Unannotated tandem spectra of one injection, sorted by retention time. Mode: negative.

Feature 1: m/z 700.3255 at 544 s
212.8979; 11
293.1779; 13
312.2917; 100
456.2662; 11
476.2788; 20
477.2780; 22
496.2834; 15
516.2860; 12
540.2687; 12
641.5703; 32
642.5748; 20
643.5812; 13

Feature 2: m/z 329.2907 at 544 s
147.0683; 2
236.1065; 2
311.2786; 8
313.2563; 11
314.2545; 2
329.2887; 100

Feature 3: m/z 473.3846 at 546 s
457.3554; 12
473.3851; 100

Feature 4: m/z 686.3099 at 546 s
641.5682; 100

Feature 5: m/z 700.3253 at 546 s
312.2910; 100
313.2972; 12
456.2696; 8
476.2612; 10
476.2784; 20
496.2823; 32
516.2814; 13
516.2971; 9
517.2892; 14
540.2709; 8
641.5749; 28
642.5684; 10

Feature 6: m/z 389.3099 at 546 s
389.2456; 100

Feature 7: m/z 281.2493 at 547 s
263.2398; 1
281.2494; 100

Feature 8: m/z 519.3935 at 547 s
473.3884; 100
474.3864; 47

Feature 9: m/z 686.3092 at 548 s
312.2919; 100
516.2893; 58
609.3469; 66

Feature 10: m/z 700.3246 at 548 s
264.9930; 9
265.9931; 8
305.0046; 7
312.2920; 100
313.2945; 30
456.2759; 14
476.2772; 43
477.2778; 7
496.2802; 10
516.2867; 23
517.2925; 15
641.5732; 21
642.5833; 7
655.3867; 9
655.4211; 67
656.4333; 21

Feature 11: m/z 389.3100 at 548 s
329.2879; 100

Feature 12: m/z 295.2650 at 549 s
295.2644; 100

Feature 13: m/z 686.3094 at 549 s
312.2900; 100
496.2828; 24
497.9401; 27
641.5751; 26

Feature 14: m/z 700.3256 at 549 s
305.0058; 6
312.2907; 100
313.2938; 30
314.3016; 7
476.2772; 18
477.2806; 17
496.2780; 6
497.2815; 5
516.2886; 14
540.2706; 5
549.4603; 5
641.5723; 21
642.5833; 6
655.4215; 66
656.4229; 15

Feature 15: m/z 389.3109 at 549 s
329.2836; 100
329.2891; 89

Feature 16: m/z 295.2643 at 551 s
295.2658; 100

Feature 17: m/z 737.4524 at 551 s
677.4439; 6
737.4546; 100

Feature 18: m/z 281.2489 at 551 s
281.2488; 100

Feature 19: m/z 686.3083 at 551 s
312.2900; 100

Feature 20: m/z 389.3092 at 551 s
329.2920; 100

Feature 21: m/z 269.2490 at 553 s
269.2507; 100

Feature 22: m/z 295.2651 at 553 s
295.2641; 100

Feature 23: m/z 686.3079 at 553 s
312.2895; 100
476.2786; 56
641.5754; 38

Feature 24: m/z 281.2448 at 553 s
281.1599; 2
281.2491; 100

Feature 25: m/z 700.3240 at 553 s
305.0035; 7
312.2917; 100
313.2945; 38
456.2678; 12
476.2765; 15
477.2814; 5
496.2792; 23
497.2859; 6
516.2892; 17
517.2933; 9
540.2711; 4
641.5776; 28
642.5823; 7

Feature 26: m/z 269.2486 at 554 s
269.2491; 100

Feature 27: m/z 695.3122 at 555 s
126.9054; 34
695.3072; 100

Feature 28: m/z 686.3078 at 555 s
312.2934; 100
313.2931; 27

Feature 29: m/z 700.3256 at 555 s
264.9838; 4
264.9914; 6
284.9920; 4
305.0045; 8
312.2903; 100
313.2948; 13
383.2704; 4
456.2703; 10
476.2701; 12
496.2818; 13
497.2803; 3
516.2881; 14
517.2975; 3
540.2730; 5
550.1206; 4
560.2769; 4
641.5746; 21
655.4214; 5

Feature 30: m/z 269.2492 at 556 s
269.2487; 100

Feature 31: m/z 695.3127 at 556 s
657.4294; 18
695.3116; 100

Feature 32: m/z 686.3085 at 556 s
196.0261; 71
312.2931; 100
641.5718; 61

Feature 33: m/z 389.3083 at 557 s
207.1357; 100

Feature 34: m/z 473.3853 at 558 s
473.3884; 100

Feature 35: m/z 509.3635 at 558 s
126.9074; 100

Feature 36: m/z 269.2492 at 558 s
269.2496; 100

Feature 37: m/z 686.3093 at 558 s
312.2927; 100
313.2967; 27
516.2878; 31
641.5765; 43

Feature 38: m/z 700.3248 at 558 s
264.9926; 4
285.0001; 3
304.9977; 4
305.0093; 5
312.2914; 100
313.2930; 21
456.2683; 9
457.2781; 3
476.2775; 16
477.2808; 12
496.2803; 11
497.2829; 8
516.2922; 19
517.1124; 3
517.2889; 6
540.2634; 4
641.5787; 18
642.5770; 14
655.4263; 4

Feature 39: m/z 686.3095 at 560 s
312.2877; 79
312.2943; 100
313.2920; 73
476.2732; 61
641.5767; 90

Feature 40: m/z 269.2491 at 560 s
269.2485; 100

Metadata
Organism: Asparagopsis taxiformis
Acquired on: Bruker timsTOF
Preparation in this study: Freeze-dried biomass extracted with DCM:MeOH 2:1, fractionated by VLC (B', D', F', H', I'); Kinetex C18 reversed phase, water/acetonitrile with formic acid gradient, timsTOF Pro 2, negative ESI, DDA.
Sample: extract: crude extract; time: Fall; sampling year: 2022; material: gametophyte thalli; sample source: sample
Title: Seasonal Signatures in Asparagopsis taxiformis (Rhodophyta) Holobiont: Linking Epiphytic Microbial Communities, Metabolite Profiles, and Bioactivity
